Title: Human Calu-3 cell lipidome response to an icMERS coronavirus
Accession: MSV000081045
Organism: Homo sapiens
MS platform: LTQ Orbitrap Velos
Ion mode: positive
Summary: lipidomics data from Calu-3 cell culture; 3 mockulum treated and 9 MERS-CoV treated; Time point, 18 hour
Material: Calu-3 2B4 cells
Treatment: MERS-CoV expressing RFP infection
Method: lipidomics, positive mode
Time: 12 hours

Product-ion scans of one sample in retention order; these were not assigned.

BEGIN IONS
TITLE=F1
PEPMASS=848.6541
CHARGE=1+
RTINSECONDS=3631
125.0000 29
184.0735 999
185.0772 25
848.6591 870
END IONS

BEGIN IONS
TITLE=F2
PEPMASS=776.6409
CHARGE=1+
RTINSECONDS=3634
184.0406 999
185.0234 198
185.9956 42
652.8292 35
733.7227 23
END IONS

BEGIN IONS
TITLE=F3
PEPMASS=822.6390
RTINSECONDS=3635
184.0735 946
763.5611 54
822.6439 999
END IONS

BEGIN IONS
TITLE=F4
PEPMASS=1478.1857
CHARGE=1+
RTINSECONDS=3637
393.3467 124
606.6343 130
703.6413 137
718.5211 141
732.6738 207
748.6196 404
760.5087 197
772.6898 527
774.6935 999
775.6010 220
788.7034 133
795.5519 212
1418.1534 391
1460.3372 323
END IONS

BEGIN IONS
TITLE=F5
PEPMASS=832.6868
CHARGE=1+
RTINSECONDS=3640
184.0266 311
385.3374 123
386.3419 256
387.3412 89
418.3809 114
446.4056 533
447.4058 999
448.3978 500
633.7076 283
647.7313 225
691.6873 330
773.6804 290
774.7968 59
814.6775 353
END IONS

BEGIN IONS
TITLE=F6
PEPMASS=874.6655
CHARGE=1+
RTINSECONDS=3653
183.9870 999
492.4322 142
493.5109 32
564.4503 50
590.2831 43
688.8590 25
689.7444 737
733.7215 49
773.5109 39
814.5480 518
815.6766 142
816.8446 33
855.8403 21
856.9180 64
END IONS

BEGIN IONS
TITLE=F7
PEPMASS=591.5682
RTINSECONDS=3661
279.1884 18
307.3174 259
308.3039 84
309.3358 269
310.3072 58
313.2650 40
323.3078 17
325.3199 83
327.3127 77
335.2793 86
572.6821 20
573.5901 103
574.5546 24
591.5724 999
END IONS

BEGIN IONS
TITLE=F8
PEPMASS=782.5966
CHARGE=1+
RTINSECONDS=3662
146.9818 999
184.0733 692
236.2371 49
264.2682 110
322.3474 74
323.3503 89
361.2737 125
362.2773 171
363.2783 86
393.3385 65
421.3268 76
577.5168 420
599.5001 606
723.4911 139
END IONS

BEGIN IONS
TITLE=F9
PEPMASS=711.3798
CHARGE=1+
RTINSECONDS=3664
319.2833 267
337.3070 856
339.9888 248
442.1697 71
564.5634 62
565.5892 999
586.5498 93
587.5751 521
590.5997 214
591.6230 623
612.5730 195
613.5994 347
693.8100 222
694.4193 316
END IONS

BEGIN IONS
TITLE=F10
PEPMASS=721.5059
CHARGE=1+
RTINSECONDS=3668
183.9735 999
184.9481 109
537.6202 24
566.7257 23
579.7592 24
580.7021 140
597.6091 22
661.6479 44
663.6715 26
685.7562 24
702.7072 44
703.7513 130
704.6362 34
END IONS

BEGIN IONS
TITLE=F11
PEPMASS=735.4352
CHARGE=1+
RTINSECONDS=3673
183.9805 285
184.9799 24
322.0115 262
361.3797 367
379.3558 999
589.6793 48
592.6337 48
593.6517 159
594.6531 154
611.5931 108
615.7288 44
637.6590 108
716.8634 42
718.2823 351
END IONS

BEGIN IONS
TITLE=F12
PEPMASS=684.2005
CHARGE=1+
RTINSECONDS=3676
149.0450 254
207.0325 95
221.0846 443
225.0431 250
239.0953 128
266.9993 93
281.0515 172
285.0100 172
299.0617 116
341.0180 999
355.0703 665
359.0289 715
400.9847 167
429.0889 401
END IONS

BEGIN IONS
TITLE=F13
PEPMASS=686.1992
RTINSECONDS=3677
149.0449 438
221.0845 718
225.0432 382
341.0179 971
342.0185 562
343.0156 952
355.0702 816
356.0709 502
357.0681 910
359.0288 705
361.0266 674
429.0888 536
430.0893 414
431.0870 999
END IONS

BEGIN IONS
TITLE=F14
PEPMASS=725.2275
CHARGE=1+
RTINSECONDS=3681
361.3408 343
362.3612 101
364.3331 999
365.3078 397
579.7000 107
600.6616 168
601.5914 116
627.6770 194
666.5042 421
667.5512 63
681.5618 380
682.6097 127
706.7352 159
707.7068 331
END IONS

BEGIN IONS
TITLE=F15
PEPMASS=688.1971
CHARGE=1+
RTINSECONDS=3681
149.0449 361
221.0844 394
223.0804 356
341.0177 315
342.0181 367
343.0156 999
344.0158 474
345.0134 341
357.0679 642
358.0681 290
359.0602 286
361.0263 753
362.0263 296
431.0862 359
END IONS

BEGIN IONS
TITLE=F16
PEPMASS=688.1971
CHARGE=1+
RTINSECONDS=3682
341.0781 74
342.1045 83
343.0037 190
344.0318 71
345.0254 73
355.1371 72
357.0555 219
358.0642 96
359.0302 127
429.0965 141
430.1159 265
431.1056 999
432.1019 586
433.0743 873
END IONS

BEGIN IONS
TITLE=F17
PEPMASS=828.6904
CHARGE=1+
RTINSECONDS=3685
120.9661 198
145.9980 43
164.0085 288
184.0734 999
185.0771 63
186.0779 29
335.3310 92
473.3004 31
489.2378 124
648.6276 35
665.5864 63
687.5689 274
705.5798 44
785.5458 311
END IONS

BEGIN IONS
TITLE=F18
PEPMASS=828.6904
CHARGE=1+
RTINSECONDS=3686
183.9613 70
442.3527 80
468.3720 23
489.2298 24
507.3142 29
629.6089 46
665.8183 23
666.6993 556
687.6162 149
705.6506 90
785.6055 999
810.6470 44
END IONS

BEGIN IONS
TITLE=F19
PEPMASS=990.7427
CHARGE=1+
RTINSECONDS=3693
630.7386 82
648.8077 430
796.9153 156
810.7636 185
828.2776 95
828.9570 91
844.6857 86
850.8427 81
902.9141 76
918.9523 117
930.8541 306
932.8725 121
972.8242 999
973.7302 78
END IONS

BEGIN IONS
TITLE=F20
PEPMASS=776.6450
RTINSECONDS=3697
184.0484 999
185.0339 190
186.0391 45
635.7298 22
652.7477 247
733.6748 20
END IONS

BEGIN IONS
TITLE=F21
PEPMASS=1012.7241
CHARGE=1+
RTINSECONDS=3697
850.6746 126
851.6785 62
1012.7279 999
END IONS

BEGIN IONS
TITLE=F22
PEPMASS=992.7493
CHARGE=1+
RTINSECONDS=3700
645.6241 128
648.7661 99
649.8784 104
668.7570 144
810.7084 457
860.8668 146
868.7108 171
916.8540 138
932.7422 212
933.6871 107
934.6003 305
974.9180 999
975.8701 547
983.7660 144
END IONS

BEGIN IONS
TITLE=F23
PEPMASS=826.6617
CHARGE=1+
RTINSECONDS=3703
184.0150 999
184.9886 82
185.9773 22
627.6826 88
685.7730 69
725.5892 47
766.7757 26
767.6641 45
783.6626 25
END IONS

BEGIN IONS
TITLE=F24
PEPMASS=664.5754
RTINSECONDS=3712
288.3071 25
341.3471 78
342.3562 135
343.3409 85
551.4084 46
552.4308 190
607.4949 138
608.4842 999
629.6157 75
646.7162 81
647.6560 304
END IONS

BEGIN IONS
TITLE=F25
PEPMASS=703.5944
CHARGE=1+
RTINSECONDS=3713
184.0734 999
339.2895 115
340.2931 123
703.5844 70
END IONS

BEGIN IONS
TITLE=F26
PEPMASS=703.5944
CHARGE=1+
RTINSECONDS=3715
183.9933 835
339.3257 269
340.3824 260
351.3507 27
364.2628 999
365.2859 815
391.3999 44
392.4169 26
562.5811 41
643.7639 57
645.6956 76
684.7888 51
685.6808 584
686.6477 59
END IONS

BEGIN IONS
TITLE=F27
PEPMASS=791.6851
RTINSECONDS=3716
183.9581 999
184.9707 176
185.9769 51
606.6314 51
666.6821 23
667.6440 24
731.5764 31
732.5503 23
772.7466 29
773.7109 58
END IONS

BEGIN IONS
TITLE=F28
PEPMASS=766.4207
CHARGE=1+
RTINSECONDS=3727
120.9661 205
146.9819 191
164.0085 307
184.0733 999
279.2684 60
294.3157 108
295.3190 109
322.3468 86
323.3508 91
603.5739 79
625.5601 69
668.4747 163
707.4993 101
723.5302 232
END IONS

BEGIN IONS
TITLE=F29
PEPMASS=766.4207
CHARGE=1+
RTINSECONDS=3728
184.0207 120
295.3617 27
406.3506 51
428.3399 38
625.6632 170
641.7165 56
642.6646 30
643.6544 36
668.5372 238
706.7236 29
707.6146 556
723.6209 999
748.7685 51
749.7287 29
END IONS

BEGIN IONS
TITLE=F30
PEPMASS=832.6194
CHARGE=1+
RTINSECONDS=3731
184.0058 139
359.2855 154
387.3431 118
420.4514 66
446.4072 491
472.4464 84
474.4501 999
482.0493 44
633.7970 57
691.7255 43
773.5808 60
788.6624 42
789.6827 107
814.7625 232
END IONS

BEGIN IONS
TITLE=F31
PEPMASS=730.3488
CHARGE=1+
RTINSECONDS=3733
339.3495 206
364.2238 178
367.3367 68
391.4285 20
392.3121 999
711.7023 29
712.6522 188
END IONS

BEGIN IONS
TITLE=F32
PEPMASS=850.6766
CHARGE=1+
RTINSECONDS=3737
183.9922 186
709.6971 999
790.6284 128
791.6539 135
END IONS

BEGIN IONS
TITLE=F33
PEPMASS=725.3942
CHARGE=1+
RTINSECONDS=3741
237.2458 20
333.3804 274
340.0426 274
351.3461 999
707.7683 81
708.4428 286
END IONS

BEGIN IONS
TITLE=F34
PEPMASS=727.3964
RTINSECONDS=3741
153.1542 31
301.3395 23
340.0728 236
341.1571 86
342.1456 295
353.4030 592
565.4637 32
691.6389 46
708.5936 128
710.2831 999
END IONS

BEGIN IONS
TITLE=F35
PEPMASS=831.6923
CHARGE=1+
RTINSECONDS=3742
183.9620 999
414.2510 31
668.7247 20
669.7007 102
690.6344 58
708.6060 34
787.6277 99
788.6179 363
812.9352 22
813.7481 372
831.6960 56
END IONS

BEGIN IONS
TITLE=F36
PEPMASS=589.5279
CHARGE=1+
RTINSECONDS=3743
289.2346 83
307.2810 180
323.3288 57
336.3361 84
337.3176 58
501.5349 62
515.4440 52
529.4589 113
531.4904 203
547.6467 49
553.6747 83
570.7571 69
571.5886 999
572.5135 223
END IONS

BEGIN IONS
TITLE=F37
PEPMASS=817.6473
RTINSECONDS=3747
183.9951 999
185.0209 206
186.0904 34
632.6540 90
654.7123 95
655.7556 565
758.7056 40
774.6779 49
799.8536 47
END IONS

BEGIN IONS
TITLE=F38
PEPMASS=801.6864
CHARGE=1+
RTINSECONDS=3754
183.9884 999
184.9602 27
659.7219 31
660.6690 273
783.7063 128
END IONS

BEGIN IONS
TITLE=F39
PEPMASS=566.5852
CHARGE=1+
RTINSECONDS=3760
239.2498 28
267.2650 999
295.3178 29
300.3577 149
312.3531 32
548.6683 125
549.5855 25
END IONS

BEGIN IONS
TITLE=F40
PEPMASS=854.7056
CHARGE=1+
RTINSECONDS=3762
146.9821 31
184.0734 999
185.0770 194
186.0776 56
222.0148 25
670.6103 98
671.6145 740
713.5829 24
794.6092 30
795.6069 397
811.5484 21
END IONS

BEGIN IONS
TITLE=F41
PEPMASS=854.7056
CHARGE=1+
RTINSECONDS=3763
183.9881 81
655.6588 95
671.7860 40
713.7405 49
794.6915 115
795.6829 999
796.6178 41
811.6702 102
836.6990 72
837.7479 29
END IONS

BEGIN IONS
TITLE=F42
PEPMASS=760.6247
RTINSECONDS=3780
183.9916 581
364.2844 221
365.2864 274
366.2957 122
368.3274 131
392.3162 298
393.3220 408
394.3099 218
396.3668 118
420.3579 261
421.3670 394
422.3409 219
619.6462 999
742.6414 270
END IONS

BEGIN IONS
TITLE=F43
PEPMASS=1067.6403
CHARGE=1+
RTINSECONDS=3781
787.3317 107
788.3350 103
843.3943 524
844.3973 642
899.4572 558
900.4592 860
955.5197 569
956.5212 999
1011.5823 96
1012.5853 218
END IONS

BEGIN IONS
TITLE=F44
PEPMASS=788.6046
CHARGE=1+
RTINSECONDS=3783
183.9998 999
603.6208 111
647.6575 567
731.3284 77
732.3589 158
770.8298 26
END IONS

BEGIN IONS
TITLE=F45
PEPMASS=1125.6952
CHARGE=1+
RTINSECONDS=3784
868.4711 157
895.7583 110
1009.5860 140
1037.0791 178
1038.0168 156
1064.1277 186
1065.1168 289
1066.1206 304
1067.2428 430
1067.9528 999
1107.1283 454
1108.0699 953
1109.0045 160
1111.8871 127
END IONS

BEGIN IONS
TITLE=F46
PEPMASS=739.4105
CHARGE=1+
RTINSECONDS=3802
339.9713 257
347.3187 343
365.3365 999
592.6360 72
593.6348 83
614.6431 90
615.6295 69
618.6197 93
619.6258 316
640.6355 111
641.6219 159
720.5958 55
721.7345 175
722.4274 269
END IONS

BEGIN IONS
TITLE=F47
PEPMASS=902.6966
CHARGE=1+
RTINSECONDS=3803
183.9927 999
592.4854 67
717.7322 26
719.7720 27
841.7564 49
842.6599 376
843.6898 164
844.9036 21
845.6013 35
846.5402 25
883.8504 41
884.8999 79
885.8327 22
END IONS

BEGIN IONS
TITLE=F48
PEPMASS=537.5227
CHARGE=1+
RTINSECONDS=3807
113.0935 92
126.9902 122
141.0122 160
155.0661 146
169.1098 162
225.1792 328
239.2048 172
263.2404 317
281.2224 999
282.2708 101
297.2629 265
504.1367 84
519.5881 498
520.3212 163
END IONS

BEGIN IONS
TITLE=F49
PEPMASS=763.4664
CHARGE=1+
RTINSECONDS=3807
183.9997 402
185.0153 73
322.0197 238
389.4244 470
407.4473 999
617.6481 55
620.7344 77
621.7299 278
622.7415 195
639.6868 93
643.6844 53
665.6804 113
745.8941 93
746.5457 162
END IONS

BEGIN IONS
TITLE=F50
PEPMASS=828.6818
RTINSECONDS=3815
184.0218 999
184.8847 31
629.7090 22
687.7453 334
768.8146 32
769.7105 23
END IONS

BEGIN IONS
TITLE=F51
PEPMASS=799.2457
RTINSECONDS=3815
146.9818 159
184.0733 999
185.0768 72
593.5865 221
594.5907 63
615.5670 73
616.5732 22
739.5601 654
740.5639 246
END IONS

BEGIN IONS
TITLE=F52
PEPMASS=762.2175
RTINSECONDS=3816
184.0277 999
185.0110 191
281.0474 332
282.0566 238
283.0494 455
284.0570 147
431.1382 250
432.1341 152
433.1205 134
504.2054 130
505.1935 399
506.1944 306
507.1724 361
620.6987 930
END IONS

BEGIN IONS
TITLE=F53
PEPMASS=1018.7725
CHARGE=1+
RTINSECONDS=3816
496.5627 319
497.5438 285
522.6146 354
523.7189 202
676.6352 163
837.6227 114
838.6785 290
856.7280 395
942.8704 166
958.8887 248
959.9599 256
960.7686 644
1000.6917 999
1001.6578 236
END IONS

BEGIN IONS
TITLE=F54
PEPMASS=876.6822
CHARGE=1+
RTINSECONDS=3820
183.9784 525
526.4625 38
691.7319 80
735.6933 999
816.6573 142
817.6760 138
858.8421 21
END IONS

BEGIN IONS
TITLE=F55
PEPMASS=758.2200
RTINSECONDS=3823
149.0451 331
184.0735 848
221.0847 385
281.0516 813
299.0621 566
339.2899 999
341.0181 519
355.0706 462
359.0292 376
367.3211 892
395.3523 585
415.0374 540
420.3242 177
429.0891 349
END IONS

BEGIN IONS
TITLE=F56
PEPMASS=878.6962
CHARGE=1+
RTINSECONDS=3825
184.0232 999
184.9223 40
592.5956 28
695.7051 51
735.7438 32
736.7651 80
737.7821 576
796.7495 41
818.7758 71
819.7717 152
860.9180 21
END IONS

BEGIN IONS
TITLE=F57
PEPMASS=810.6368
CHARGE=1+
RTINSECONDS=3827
337.3032 114
392.3362 222
419.4199 107
446.3985 74
448.4478 70
449.4337 91
472.4646 101
474.4387 751
630.7026 103
669.6968 999
750.7059 73
751.6381 336
766.6958 52
792.7584 153
END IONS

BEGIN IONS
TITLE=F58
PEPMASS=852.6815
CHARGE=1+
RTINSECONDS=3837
183.9707 799
668.6937 28
669.6566 37
710.8176 51
711.6962 243
791.6852 78
792.6671 999
793.6461 888
808.6519 72
809.6724 95
END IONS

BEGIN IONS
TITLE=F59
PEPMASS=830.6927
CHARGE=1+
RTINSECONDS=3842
184.0083 999
185.0039 215
185.9886 85
688.7391 24
689.7588 235
771.6022 74
787.6360 204
812.8676 44
END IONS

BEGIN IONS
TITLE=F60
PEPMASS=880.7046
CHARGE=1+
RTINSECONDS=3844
183.9978 999
184.9949 221
186.0064 69
593.6819 31
697.7251 22
739.7803 88
793.6391 27
798.7389 94
820.7365 50
821.7393 166
822.7790 37
837.5762 64
862.1108 30
862.8765 44
END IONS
